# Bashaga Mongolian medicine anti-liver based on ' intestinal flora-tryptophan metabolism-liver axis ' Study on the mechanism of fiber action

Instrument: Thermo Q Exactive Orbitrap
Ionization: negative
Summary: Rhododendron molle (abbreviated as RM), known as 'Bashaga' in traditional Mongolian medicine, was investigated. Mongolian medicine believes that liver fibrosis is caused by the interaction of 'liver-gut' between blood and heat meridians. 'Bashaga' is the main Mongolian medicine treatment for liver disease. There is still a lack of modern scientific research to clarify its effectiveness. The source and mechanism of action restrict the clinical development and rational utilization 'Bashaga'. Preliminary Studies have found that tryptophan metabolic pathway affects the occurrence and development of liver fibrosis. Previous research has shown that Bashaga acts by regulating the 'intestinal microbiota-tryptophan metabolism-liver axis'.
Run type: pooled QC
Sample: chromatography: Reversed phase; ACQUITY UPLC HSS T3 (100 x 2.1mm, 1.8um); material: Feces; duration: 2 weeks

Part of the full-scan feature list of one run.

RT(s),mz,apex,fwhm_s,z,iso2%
443,498.7838,8.9e4,26,-,-
443,424.7833,7.9e4,37,-,-
443,408.7883,7.1e4,17,-,-
443,522.3347,6.7e4,11,-,-
443,477.3075,6.7e4,9,-,-
443,221.8419,6.5e4,41,-,-
443,325.1841,6.3e4,67,-,-
443,305.8606,6.3e4,33,-,-
443,326.8299,6.2e4,46,-,-
443,120.8975,6.0e4,57,-,-
443,225.9261,5.5e4,41,-,-
443,222.9130,5.4e4,59,-,-
443,327.1998,5.2e4,9,-,-
443,251.8456,5.2e4,22,-,-
443,503.3378,5.1e4,13,-,-
443,322.8506,5.0e4,20,-,-
443,280.8686,4.6e4,17,-,-
443,208.9358,4.6e4,17,-,-
443,299.2589,4.5e4,18,-,-
443,505.3167,4.2e4,9,-,-
443,263.8662,4.1e4,26,-,-
443,457.2958,4.0e4,13,-,-
443,335.8619,4.0e4,22,-,-
443,485.3272,3.8e4,15,-,-
443,525.3207,3.8e4,7,-,-
443,158.9775,3.8e4,30,-,-
443,476.7755,3.8e4,22,-,-
443,341.8361,3.8e4,17,-,-
443,622.4400,3.7e4,37,-,-
443,292.8689,3.6e4,22,-,-
443,637.4311,3.5e4,35,-,-
443,355.8492,3.4e4,18,-,-
443,321.8720,3.4e4,20,-,-
443,279.8609,2.8e4,20,-,-
443,188.9119,2.8e4,28,-,-
443,497.3481,2.8e4,28,-,-
443,125.8978,2.5e4,28,-,-
446,481.3534,1.5e5,13,1,-
446,493.3015,1.5e5,9,-,-
446,187.9280,6.3e4,83,-,-
446,196.9257,5.4e4,61,-,-
446,166.8907,5.1e4,20,-,-
446,463.3794,4.5e4,15,-,-
446,517.3150,3.8e4,11,-,-
446,499.3088,3.0e4,17,-,-
446,138.9057,2.9e4,33,-,-
448,429.2969,3.3e5,13,1,-
448,395.1524,2.4e5,9,-,-
448,313.2385,1.3e5,11,-,-
448,477.3583,1.1e5,20,1,-
448,251.1650,7.9e4,17,-,-
448,611.3787,3.9e4,20,-,-
448,191.9278,3.7e4,24,-,-
448,494.1291,3.5e4,7,-,-
448,171.0654,2.7e4,20,-,-
450,483.3114,1.8e5,7,-,-
450,578.2185,1.3e5,15,1,-
450,581.3319,9.8e4,20,-,-
450,536.3700,9.1e4,7,-,-
450,118.9256,9.0e4,22,-,-
450,495.3150,8.8e4,11,-,-
450,598.2998,8.1e4,9,-,-
450,525.2882,3.0e4,24,-,-
452,543.3902,3.4e5,9,-,-
452,624.3516,1.5e5,9,-,-
452,601.2468,1.4e5,9,-,-
452,433.3320,1.3e5,11,-,-
452,501.3221,1.2e5,9,-,-
452,546.2811,1.0e5,9,-,-
452,563.2707,7.8e4,11,-,-
452,343.2487,5.7e4,11,-,-
452,278.8531,4.5e4,65,-,-
452,241.7577,3.8e4,46,-,-
454,455.2415,2.8e5,11,-,-
454,536.2081,2.1e5,9,-,-
454,725.3962,1.8e5,9,-,-
454,504.2707,1.8e5,6,-,-
454,289.1808,1.4e5,6,-,-
454,521.2606,1.1e5,13,-,-
454,147.9379,6.5e4,126,-,-
454,511.2683,5.1e4,20,-,-
454,417.3007,4.1e4,15,-,-
454,163.8964,3.8e4,26,-,-
457,683.3849,2.3e5,11,-,-
457,595.2887,1.7e5,9,1,-
457,106.0398,1.5e5,11,-,-
457,219.8449,1.0e5,78,-,-
457,540.3016,7.6e4,9,-,-
457,406.3043,7.3e4,24,-,-
457,564.3327,6.5e4,6,-,-
457,487.3430,6.4e4,15,-,-
457,513.2864,5.6e4,9,-,-
457,639.3951,5.5e4,6,-,-
457,489.3224,4.7e4,11,-,-
457,269.9062,3.0e4,17,-,-
459,467.2971,5.0e5,11,-,-
459,197.8890,1.9e5,119,-,-
459,153.8989,1.2e5,117,-,-
459,329.2154,1.2e5,15,-,-
459,259.8161,7.4e4,111,-,-
